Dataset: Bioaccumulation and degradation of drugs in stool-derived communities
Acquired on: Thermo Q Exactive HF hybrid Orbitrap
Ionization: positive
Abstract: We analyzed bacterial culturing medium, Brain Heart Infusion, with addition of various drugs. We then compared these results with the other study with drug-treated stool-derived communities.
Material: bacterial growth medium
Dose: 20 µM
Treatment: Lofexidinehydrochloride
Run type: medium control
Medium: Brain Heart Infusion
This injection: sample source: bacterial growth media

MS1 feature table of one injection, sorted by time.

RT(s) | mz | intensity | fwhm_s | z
103 | 346.187 | 4.7e5 | 6 | -
103 | 222.085 | 4.3e5 | 5 | -
103 | 193.144 | 3.5e5 | 2 | -
103 | 101.034 | 3.5e5 | 2 | -
103 | 67.026 | 4.2e6 | 5 | -
103 | 363.050 | 2.5e6 | 6 | -
103 | 284.139 | 2.2e6 | 6 | -
103 | 116.144 | 2.1e6 | 20 | -
103 | 100.112 | 1.9e6 | 6 | -
103 | 136.076 | 1.2e6 | 4 | -
103 | 319.162 | 1.2e6 | 2 | -
103 | 229.097 | 1.2e6 | 6 | -
103 | 211.144 | 1.2e6 | 10 | -
103 | 350.156 | 1.2e6 | 3 | -
103 | 467.200 | 9.1e5 | 3 | -
103 | 332.139 | 7.6e5 | 2 | -
103 | 124.076 | 7.4e5 | 5 | -
103 | 274.274 | 7.0e5 | 10 | -
103 | 144.113 | 6.3e5 | 5 | -
103 | 185.128 | 6.3e5 | 6 | -
103 | 87.092 | 6.1e5 | 2 | -
103 | 125.107 | 5.3e5 | 4 | -
103 | 156.138 | 5.2e5 | 6 | -
104 | 84.081 | 5.0e6 | 7 | -
104 | 128.107 | 3.6e6 | 5 | -
104 | 368.029 | 2.5e6 | 6 | -
104 | 589.120 | 1.4e6 | 4 | 1
104 | 245.128 | 1.1e6 | 5 | -
104 | 186.124 | 1.0e6 | 4 | -
104 | 313.162 | 1.0e6 | 3 | -
104 | 60.081 | 8.9e5 | 5 | -
104 | 67.276 | 7.3e5 | 4 | -
104 | 309.229 | 6.2e5 | 2 | -
104 | 92.037 | 4.7e5 | 15 | -
104 | 265.191 | 4.4e5 | 2 | -
104 | 146.092 | 4.1e5 | 3 | -
104 | 322.024 | 3.6e5 | 3 | -
104 | 160.108 | 2.2e6 | 3 | -
104 | 130.106 | 8.2e5 | 4 | -
104 | 266.879 | 7.4e5 | 4 | -
104 | 213.135 | 6.1e5 | 3 | -
104 | 111.021 | 6.1e5 | 2 | -
104 | 193.064 | 5.8e5 | 4 | -
104 | 67.277 | 5.0e5 | 6 | -
104 | 145.061 | 4.1e5 | 3 | -
104 | 522.103 | 2.0e6 | 3 | -
104 | 201.087 | 1.3e6 | 4 | -
104 | 114.411 | 9.1e5 | 3 | -
104 | 195.161 | 8.8e5 | 4 | -
104 | 534.103 | 6.3e5 | 2 | -
104 | 266.871 | 4.3e5 | 3 | -
104 | 235.144 | 3.6e5 | 5 | -
105 | 390.109 | 1.9e6 | 3 | 1
105 | 213.087 | 1.4e6 | 3 | -
105 | 100.087 | 5.4e5 | 2 | -
105 | 301.155 | 4.2e5 | 8 | -
105 | 83.061 | 5.0e6 | 5 | -
105 | 635.161 | 1.1e6 | 2 | -
105 | 327.050 | 8.3e5 | 3 | -
105 | 110.020 | 4.1e6 | 18 | -
105 | 230.144 | 3.1e6 | 3 | -
105 | 113.726 | 1.8e6 | 3 | -
105 | 440.109 | 7.8e5 | 2 | -
105 | 113.724 | 7.8e5 | 3 | -
105 | 296.033 | 7.5e5 | 6 | -
106 | 215.093 | 4.5e6 | 41 | -
106 | 435.082 | 1.6e6 | 4 | -
106 | 213.991 | 5.6e5 | 3 | -
106 | 130.159 | 4.9e5 | 14 | -
106 | 158.027 | 1.4e6 | 28 | -
106 | 136.048 | 1.1e6 | 5 | -
106 | 255.017 | 9.6e5 | 4 | -
106 | 141.001 | 9.3e5 | 28 | -
106 | 197.140 | 6.5e5 | 2 | -
107 | 269.186 | 6.5e5 | 7 | -
107 | 60.064 | 8.4e5 | 6 | -
107 | 127.087 | 8.2e5 | 2 | -
107 | 89.042 | 3.9e6 | 3 | -
107 | 102.092 | 3.6e6 | 4 | -
107 | 106.069 | 3.6e6 | 3 | -
107 | 261.145 | 1.1e6 | 4 | -
107 | 292.129 | 9.1e5 | 3 | -
107 | 181.988 | 8.6e5 | 8 | -
107 | 224.012 | 4.2e5 | 4 | -
108 | 328.916 | 1.1e6 | 5 | -
108 | 150.058 | 6.8e5 | 5 | -
108 | 170.129 | 4.7e5 | 2 | -
108 | 188.128 | 4.2e6 | 6 | -
108 | 247.119 | 9.5e5 | 4 | -
109 | 104.405 | 3.9e6 | 4 | -
109 | 103.810 | 3.7e6 | 4 | 3
109 | 312.192 | 2.7e6 | 3 | -
109 | 104.408 | 1.6e6 | 3 | -
109 | 203.129 | 4.7e5 | 3 | -
109 | 207.207 | 4.2e6 | 2 | -
109 | 103.808 | 1.5e6 | 4 | -
109 | 167.118 | 4.9e6 | 5 | 1
109 | 81.034 | 2.6e6 | 4 | -
109 | 60.081 | 1.9e6 | 4 | -
109 | 112.087 | 9.6e5 | 4 | -
